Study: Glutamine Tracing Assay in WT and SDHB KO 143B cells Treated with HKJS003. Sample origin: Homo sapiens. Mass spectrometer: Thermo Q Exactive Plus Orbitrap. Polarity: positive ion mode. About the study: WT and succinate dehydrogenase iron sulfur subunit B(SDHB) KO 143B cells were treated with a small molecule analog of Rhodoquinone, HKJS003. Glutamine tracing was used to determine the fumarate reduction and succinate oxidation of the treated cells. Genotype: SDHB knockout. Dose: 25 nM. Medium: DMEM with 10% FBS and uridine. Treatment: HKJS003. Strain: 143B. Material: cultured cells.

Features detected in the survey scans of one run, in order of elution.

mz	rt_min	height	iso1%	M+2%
168.069	4.60	5.1e4	-	-
178.053	4.60	5.0e4	-	-
137.071	4.60	4.9e4	-	-
289.274	4.60	4.8e4	-	-
323.095	4.60	4.7e4	-	-
125.038	4.60	4.2e4	-	-
221.074	4.60	4.0e4	-	-
280.162	4.60	3.9e4	-	-
363.310	4.60	3.5e4	-	-
368.153	4.60	2.8e4	-	-
83.049	4.60	2.8e4	-	-
220.097	4.62	9.0e4	-	-
220.141	4.62	8.2e4	-	-
265.085	4.62	5.3e4	-	-
210.134	4.62	5.2e4	-	-
286.064	4.62	5.0e4	-	-
220.074	4.62	4.4e4	-	-
245.118	4.62	4.2e4	-	-
72.045	4.62	4.2e4	-	-
186.149	4.62	3.7e4	-	-
152.057	4.62	3.5e4	-	-
129.066	4.62	3.5e4	-	-
245.149	4.62	3.4e4	-	-
199.085	4.62	2.8e4	-	-
117.066	4.62	2.8e4	-	-
115.087	4.65	2.8e5	-	-
180.077	4.65	9.0e4	-	-
309.127	4.65	7.0e4	-	-
182.106	4.65	4.6e4	-	-
220.164	4.65	4.0e4	-	-
84.064	4.65	3.9e4	-	-
159.100	4.65	3.2e4	-	-
114.062	4.67	2.0e5	-	-
375.098	4.67	1.3e5	-	-
220.092	4.67	5.8e4	-	-
144.175	4.67	5.5e4	-	-
104.037	4.67	4.9e4	-	-
241.180	4.67	3.5e4	-	-
297.243	4.67	3.4e4	-	-
98.061	4.70	4.9e4	-	-
146.154	4.70	4.4e4	-	-
576.258	4.70	4.1e4	-	-
663.453	4.70	4.0e4	-	-
126.128	4.70	3.7e4	-	-
177.075	4.72	6.0e4	-	-
370.154	4.72	5.5e4	-	-
246.152	4.72	5.0e4	-	-
85.077	4.72	4.5e4	-	-
106.087	4.72	4.4e4	-	-
181.122	4.72	4.2e4	-	-
163.133	4.72	3.7e4	-	-
171.076	4.74	3.6e5	-	-
137.046	4.74	3.5e5	-	-
92.037	4.74	2.9e5	-	-
152.022	4.74	2.1e5	-	-
333.177	4.74	1.1e5	-	-
355.159	4.74	1.0e5	-	-
155.093	4.74	6.4e4	-	-
186.124	4.74	6.4e4	-	-
366.152	4.74	4.6e4	-	-
158.986	4.74	4.5e4	-	-
182.081	4.74	3.9e4	-	-
121.040	4.74	3.6e4	-	-
170.129	4.74	3.1e4	-	-
163.123	4.74	3.1e4	-	-
175.087	4.77	1.8e5	-	-
131.086	4.77	7.9e4	-	-
146.118	4.77	6.6e4	-	-
112.076	4.77	5.4e4	-	-
250.043	4.77	4.2e4	-	-
152.107	4.77	3.8e4	-	-
186.222	4.77	3.6e4	-	-
146.165	4.79	3.0e5	-	-
325.154	4.79	1.9e5	-	-
221.149	4.79	1.1e5	-	-
318.300	4.79	1.0e5	-	-
160.043	4.79	4.9e4	-	-
237.087	4.82	2.6e5	-	-
215.139	4.82	2.3e5	-	-
275.075	4.82	1.3e5	-	-
114.075	4.82	8.6e4	-	-
226.082	4.82	8.2e4	-	-
102.047	4.82	8.1e4	-	-
291.049	4.82	7.3e4	-	-
167.016	4.82	6.2e4	-	-
192.102	4.82	5.3e4	-	-
166.072	4.84	3.0e5	-	-
122.088	4.84	2.7e5	-	-
328.139	4.84	1.4e5	-	-
132.081	4.84	1.1e5	-	-
276.126	4.84	1.0e5	-	-
121.088	4.84	9.8e4	-	-
93.070	4.84	7.8e4	-	-
345.087	4.84	6.7e4	-	-
142.159	4.84	6.0e4	-	-
116.073	4.84	5.0e4	-	-
236.050	4.84	4.7e4	-	-
85.029	4.84	4.4e4	-	-
188.068	4.86	4.3e5	-	-
121.078	4.86	3.9e5	-	-
